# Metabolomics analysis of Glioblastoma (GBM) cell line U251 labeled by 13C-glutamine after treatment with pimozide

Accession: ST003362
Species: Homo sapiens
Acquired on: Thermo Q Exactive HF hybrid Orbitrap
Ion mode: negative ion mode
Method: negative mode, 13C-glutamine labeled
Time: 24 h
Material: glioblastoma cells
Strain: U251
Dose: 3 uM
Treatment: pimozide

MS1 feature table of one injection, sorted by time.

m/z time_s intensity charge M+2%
142.843 100 3.0e5 - -
730.089 100 2.9e5 - -
161.046 100 2.6e5 - -
277.105 101 4.6e5 - -
262.057 101 4.1e5 - -
216.031 101 8.2e5 - -
499.974 101 2.5e5 - -
110.309 101 2.2e5 - -
134.018 101 3.6e5 - -
135.021 101 5.7e5 - -
119.017 101 3.5e5 - -
335.070 101 3.5e5 - -
195.051 101 1.8e5 - -
331.069 102 3.1e5 - -
613.160 102 1.6e6 1 -
640.159 102 1.3e6 - -
364.034 102 1.3e6 1 42
635.142 102 9.4e5 1 15
369.051 102 8.7e5 - -
396.045 102 6.7e5 - -
645.175 102 4.7e5 - -
401.990 102 2.4e5 - -
623.194 102 8.6e5 - -
77.143 102 8.5e5 - -
344.032 102 7.5e5 - -
272.088 102 7.0e5 1 -
404.051 102 6.9e5 - -
409.068 102 5.2e5 - -
349.048 102 5.0e5 - -
393.030 102 4.2e5 - -
371.050 102 3.8e5 - -
218.086 102 3.4e5 - -
657.124 102 3.3e5 1 -
332.072 102 2.8e5 - -
75.905 102 2.3e5 - -
642.157 102 1.9e5 - -
380.008 102 1.9e5 - -
448.013 102 1.8e5 - -
401.062 102 5.2e5 - -
235.046 102 5.1e5 - -
288.065 102 2.2e5 - -
236.479 102 2.0e5 - -
448.991 102 2.0e5 - -
684.124 102 1.9e5 - -
641.162 102 3.0e5 - -
431.052 102 2.7e5 - -
386.017 103 1.6e6 1 37
391.033 103 1.1e6 - -
304.078 103 1.0e6 1 -
222.099 103 3.8e5 - -
287.994 104 1.7e6 1 -
543.965 104 4.9e5 - -
103.040 104 3.4e5 - -
443.975 104 3.4e5 - -
150.040 104 3.1e5 - -
445.973 104 2.3e5 - -
427.025 104 1.7e5 - -
134.036 104 8.9e5 - -
527.969 104 4.3e5 - -
309.976 104 3.9e5 - -
204.988 104 2.9e5 - -
151.043 104 2.1e5 - -
201.038 104 2.0e5 - -
275.017 104 1.7e5 - -
115.004 104 1.3e6 1 -
71.014 104 2.1e5 - -
118.931 104 2.0e5 - -
113.989 104 3.6e5 - -
360.971 105 1.8e5 - -
149.056 105 1.8e5 - -
96.922 105 7.2e5 - -
110.899 105 2.3e5 - -
193.816 106 3.2e5 - -
154.928 106 1.0e6 - -
128.960 106 6.5e5 - -
132.946 106 5.0e5 - -
180.973 106 4.9e5 - -
215.033 106 4.8e5 - -
150.887 106 4.7e5 - -
152.884 106 4.6e5 - -
210.028 106 4.0e5 - -
108.902 106 3.4e5 - -
209.021 106 2.9e5 - -
170.944 106 2.5e5 - -
215.886 106 2.3e5 - -
204.004 106 1.8e5 - -
198.808 106 1.7e5 - -
134.943 106 1.7e5 - -
104.954 106 1.5e6 - -
225.061 106 3.6e5 - -
156.925 106 3.4e5 - -
124.007 106 2.8e5 - -
238.932 106 2.0e5 - -
164.957 106 3.5e5 - -
255.822 106 2.0e5 - -
125.873 106 2.9e5 - -
252.880 106 2.2e5 - -
68.996 106 1.9e5 - -
213.889 106 3.6e5 - -
127.870 106 1.8e5 - -
